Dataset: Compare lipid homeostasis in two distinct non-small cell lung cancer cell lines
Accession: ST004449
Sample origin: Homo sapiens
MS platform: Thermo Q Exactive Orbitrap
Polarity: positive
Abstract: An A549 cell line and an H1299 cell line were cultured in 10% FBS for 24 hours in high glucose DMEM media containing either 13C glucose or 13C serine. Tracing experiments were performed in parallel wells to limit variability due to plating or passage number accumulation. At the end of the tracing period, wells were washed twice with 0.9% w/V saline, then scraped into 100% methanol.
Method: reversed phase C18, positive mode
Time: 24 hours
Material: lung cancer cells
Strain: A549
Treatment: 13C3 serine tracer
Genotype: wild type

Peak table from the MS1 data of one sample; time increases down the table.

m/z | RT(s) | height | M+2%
680.6908 | 1020 | 1.9e5 | -
505.4972 | 1021 | 5.2e5 | -
423.0635 | 1021 | 3.3e5 | -
823.6803 | 1022 | 2.6e5 | -
818.7233 | 1023 | 4.5e5 | -
952.8151 | 1024 | 2.5e5 | -
889.8453 | 1025 | 8.9e5 | -
884.7669 | 1025 | 7.4e5 | -
894.8014 | 1025 | 4.6e5 | -
892.8565 | 1025 | 3.7e5 | -
385.1796 | 1025 | 2.4e5 | -
886.8351 | 1026 | 5.6e5 | -
883.8254 | 1026 | 4.8e5 | -
884.8286 | 1026 | 4.5e5 | -
887.7798 | 1026 | 2.4e5 | -
894.8608 | 1026 | 2.3e5 | -
360.1495 | 1026 | 3.9e5 | -
879.8120 | 1027 | 1.8e6 | 46
876.8021 | 1027 | 1.2e6 | -
887.8386 | 1027 | 9.4e5 | -
890.8491 | 1027 | 6.2e5 | -
367.1097 | 1027 | 4.7e5 | -
953.8241 | 1027 | 3.9e5 | -
806.7232 | 1027 | 3.6e5 | -
882.7622 | 1027 | 3.0e5 | -
1250.1370 | 1027 | 2.6e5 | 47
325.1125 | 1027 | 2.3e5 | -
889.7861 | 1027 | 2.2e5 | -
977.8157 | 1027 | 2.0e5 | -
958.7777 | 1027 | 2.0e5 | -
899.8778 | 1027 | 1.9e5 | -
892.7944 | 1028 | 4.2e5 | -
886.7744 | 1028 | 3.5e5 | -
897.8125 | 1028 | 2.1e5 | -
811.6770 | 1028 | 1.9e5 | -
854.7305 | 1028 | 1.9e5 | -
891.8521 | 1030 | 6.9e5 | -
848.7710 | 1030 | 6.9e5 | -
1448.0416 | 1030 | 2.6e5 | -
857.8008 | 1031 | 7.3e5 | -
893.8596 | 1031 | 4.0e5 | -
862.7549 | 1031 | 3.0e5 | -
895.8652 | 1031 | 2.3e5 | -
865.7658 | 1031 | 2.3e5 | -
956.7651 | 1031 | 2.1e5 | -
851.7813 | 1032 | 1.3e6 | -
575.5030 | 1032 | 1.2e6 | -
603.5344 | 1032 | 1.2e6 | -
1430.0120 | 1032 | 1.2e6 | 43
877.8057 | 1032 | 7.5e5 | -
881.7567 | 1032 | 5.0e5 | -
866.7693 | 1032 | 3.5e5 | -
896.8077 | 1032 | 3.2e5 | -
893.7978 | 1032 | 3.2e5 | -
890.7876 | 1032 | 3.1e5 | -
1027.8353 | 1032 | 2.5e5 | -
897.8707 | 1032 | 2.0e5 | -
888.7804 | 1032 | 1.9e5 | -
1451.9938 | 1033 | 1.1e6 | 51
855.7939 | 1033 | 4.9e5 | -
1473.9787 | 1033 | 3.9e5 | -
858.7431 | 1033 | 2.6e5 | 68
1495.9578 | 1033 | 2.5e5 | 48
1447.0383 | 1033 | 2.4e5 | -
1025.8280 | 1033 | 2.4e5 | -
864.7622 | 1033 | 3.6e5 | -
940.7849 | 1033 | 3.5e5 | -
936.7727 | 1034 | 2.6e5 | -
859.8076 | 1035 | 8.7e5 | 85
852.7841 | 1035 | 8.2e5 | -
727.6211 | 1035 | 5.8e5 | -
722.6656 | 1035 | 5.6e5 | -
929.8133 | 1035 | 4.5e5 | -
922.7857 | 1035 | 4.3e5 | -
863.7565 | 1035 | 2.2e5 | -
925.7962 | 1036 | 1.8e6 | 40
933.8238 | 1036 | 8.5e5 | 85
930.7519 | 1036 | 8.4e5 | -
931.8177 | 1036 | 6.7e5 | -
856.7367 | 1036 | 5.6e5 | -
856.7976 | 1036 | 4.2e5 | -
939.7822 | 1036 | 2.5e5 | -
942.7927 | 1036 | 2.3e5 | -
329.1935 | 1037 | 4.5e5 | -
937.8366 | 1037 | 4.5e5 | -
853.7270 | 1037 | 3.1e5 | -
937.7766 | 1038 | 2.4e5 | -
938.7792 | 1040 | 3.8e5 | -
932.7598 | 1040 | 3.7e5 | 55
923.7892 | 1040 | 2.5e5 | -
946.7259 | 1040 | 2.4e5 | -
493.4975 | 1040 | 2.0e5 | -
1129.3176 | 1042 | 9.8e5 | 65
268.9981 | 1044 | 1.3e6 | -
1128.3169 | 1044 | 9.0e5 | -
643.5444 | 1044 | 2.7e5 | -
366.1083 | 1045 | 2.0e6 | -
1132.3148 | 1045 | 4.0e5 | 21
228.9834 | 1047 | 2.7e5 | -
381.0790 | 1047 | 4.2e5 | -
226.9877 | 1048 | 3.1e5 | -
507.0368 | 1049 | 2.2e5 | -
306.8514 | 1050 | 8.4e5 | -
448.7828 | 1050 | 2.5e5 | -
426.8008 | 1051 | 4.1e5 | -
485.0546 | 1051 | 3.3e5 | -
546.7503 | 1051 | 3.0e5 | -
568.7325 | 1051 | 1.9e5 | -
666.6987 | 1051 | 2.5e5 | -
724.9534 | 1052 | 2.3e5 | -
1244.4658 | 1053 | 5.4e5 | 54
1364.4156 | 1053 | 3.3e5 | -
1260.4385 | 1053 | 1.9e5 | -
524.7683 | 1054 | 2.4e6 | -
644.7175 | 1054 | 2.0e6 | 23
1004.5663 | 1054 | 1.2e6 | -
884.6166 | 1054 | 9.5e5 | -
1124.5160 | 1054 | 8.3e5 | 48
1006.5633 | 1054 | 4.3e5 | -
1020.5390 | 1054 | 3.2e5 | -
998.5549 | 1054 | 3.0e5 | -
1140.4888 | 1054 | 3.0e5 | -
376.8197 | 1054 | 2.2e5 | -
982.5844 | 1054 | 6.4e5 | -
766.6634 | 1054 | 5.6e5 | -
526.7635 | 1054 | 3.9e5 | -
878.6025 | 1054 | 2.1e5 | -
765.6660 | 1054 | 2.0e5 | -
624.7316 | 1055 | 3.0e5 | -
300.8431 | 1055 | 2.2e5 | -
857.6792 | 1055 | 1.9e5 | -
262.8876 | 1056 | 1.9e6 | -
239.1058 | 1056 | 1.1e6 | -
584.7426 | 1056 | 2.6e5 | -
786.6490 | 1056 | 2.6e5 | -
737.7294 | 1056 | 2.5e5 | -
497.8307 | 1056 | 2.0e5 | -
638.7078 | 1056 | 2.7e5 | -
293.0976 | 1057 | 2.9e5 | -
984.5815 | 1057 | 2.8e5 | -
972.6732 | 1057 | 2.0e5 | -
821.6014 | 1057 | 1.9e5 | -
764.6671 | 1057 | 2.0e6 | -
284.8695 | 1057 | 1.7e6 | -
502.7863 | 1057 | 1.5e6 | -
622.7356 | 1057 | 1.3e6 | -
790.5593 | 1057 | 1.2e6 | -
791.5590 | 1057 | 1.2e6 | -
742.6850 | 1057 | 1.2e6 | 29
765.5379 | 1057 | 9.5e5 | 19
605.5501 | 1057 | 5.2e5 | -
780.6403 | 1057 | 4.4e5 | 35
540.7426 | 1057 | 4.2e5 | -
758.6559 | 1057 | 3.6e5 | -
886.6132 | 1057 | 3.5e5 | -
862.6344 | 1057 | 3.2e5 | -
504.7814 | 1057 | 2.6e5 | -
900.5892 | 1057 | 2.5e5 | -
384.8319 | 1057 | 2.5e5 | -
819.5869 | 1057 | 2.0e5 | -
906.5983 | 1057 | 1.9e5 | 36
382.8367 | 1058 | 2.0e6 | -
815.5529 | 1058 | 1.0e6 | -
817.5675 | 1058 | 3.8e5 | -
763.5299 | 1058 | 2.9e5 | -
704.6919 | 1058 | 2.1e5 | -
789.5456 | 1058 | 2.0e5 | -
814.5497 | 1058 | 1.9e5 | -
812.5425 | 1058 | 3.1e5 | -
617.7800 | 1058 | 3.1e5 | -
977.6287 | 1058 | 2.9e5 | -
841.5698 | 1058 | 1.9e5 | -
406.8137 | 1059 | 3.6e5 | -
278.8615 | 1059 | 1.9e5 | -
839.5540 | 1059 | 2.9e5 | -
398.8124 | 1059 | 2.3e5 | -
420.7932 | 1060 | 4.4e5 | -
762.5280 | 1060 | 3.3e5 | -
660.6909 | 1060 | 3.2e5 | -
518.7598 | 1060 | 2.6e5 | -
813.5430 | 1061 | 3.0e5 | -
306.0750 | 1061 | 2.0e5 | -
308.0907 | 1064 | 2.0e6 | 5
310.0973 | 1064 | 1.5e6 | -
340.0806 | 1065 | 2.0e5 | -
344.0588 | 1071 | 1.9e5 | -
262.0506 | 1073 | 5.7e5 | -
332.0796 | 1080 | 1.9e5 | -
206.0555 | 1082 | 2.2e5 | -
330.0728 | 1083 | 2.4e5 | -
237.0787 | 1113 | 3.7e5 | 10
210.9905 | 1127 | 2.3e5 | -
303.0540 | 1132 | 2.1e5 | -
207.0320 | 1138 | 1.5e6 | -
208.0314 | 1141 | 2.3e5 | -
227.0215 | 1142 | 2.7e6 | -
369.3506 | 1143 | 5.9e5 | -
227.0390 | 1144 | 1.0e6 | -
282.0504 | 1145 | 2.5e6 | -
302.0562 | 1145 | 5.6e5 | -
229.0185 | 1146 | 3.1e5 | -
283.0301 | 1148 | 4.5e5 | -
226.0586 | 1148 | 2.1e5 | -
210.0106 | 1156 | 2.1e5 | -
226.0413 | 1157 | 1.3e6 | -
228.0206 | 1157 | 4.2e5 | -
300.0759 | 1158 | 2.6e5 | -
209.0113 | 1158 | 1.2e6 | -
229.0009 | 1160 | 3.1e5 | -
283.0472 | 1161 | 1.6e6 | -
225.0653 | 1165 | 2.5e5 | -
284.0470 | 1167 | 2.2e5 | -
225.0593 | 1167 | 2.3e6 | -
411.3459 | 1171 | 4.9e5 | -
383.3146 | 1173 | 5.2e5 | -
268.9980 | 1199 | 4.9e5 | -
365.1051 | 1200 | 1.3e6 | -
256.9646 | 1202 | 1.3e6 | -
356.0758 | 1202 | 2.9e5 | -
292.9859 | 1203 | 2.6e5 | -
274.9751 | 1203 | 1.3e6 | 2
338.9675 | 1203 | 3.7e5 | -
374.9388 | 1203 | 2.3e5 | -
282.0418 | 1203 | 3.2e5 | -
572.4888 | 1206 | 2.4e5 | -
600.5201 | 1207 | 3.0e5 | -
227.0216 | 1208 | 2.2e6 | -
225.0592 | 1208 | 1.8e6 | 4
207.0321 | 1208 | 1.4e6 | 9
209.0114 | 1208 | 1.1e6 | -
226.0414 | 1208 | 1.1e6 | 3
227.0391 | 1208 | 8.7e5 | -
383.3148 | 1208 | 4.7e5 | 6
369.3508 | 1208 | 4.5e5 | -
411.3461 | 1208 | 3.9e5 | -
229.0010 | 1208 | 3.3e5 | -
228.0207 | 1208 | 3.2e5 | -
237.0788 | 1208 | 2.8e5 | -
229.0185 | 1208 | 2.3e5 | -
210.9906 | 1208 | 1.9e5 | -
274.9752 | 1210 | 2.1e5 | -
572.4889 | 1214 | 2.7e5 | -
600.5202 | 1215 | 3.1e5 | -
365.1054 | 1217 | 1.3e6 | -
237.0788 | 1219 | 3.9e5 | -
283.0531 | 1300 | 1.9e5 | -
283.0532 | 1332 | 2.0e5 | -
283.0532 | 1437 | 1.9e5 | -
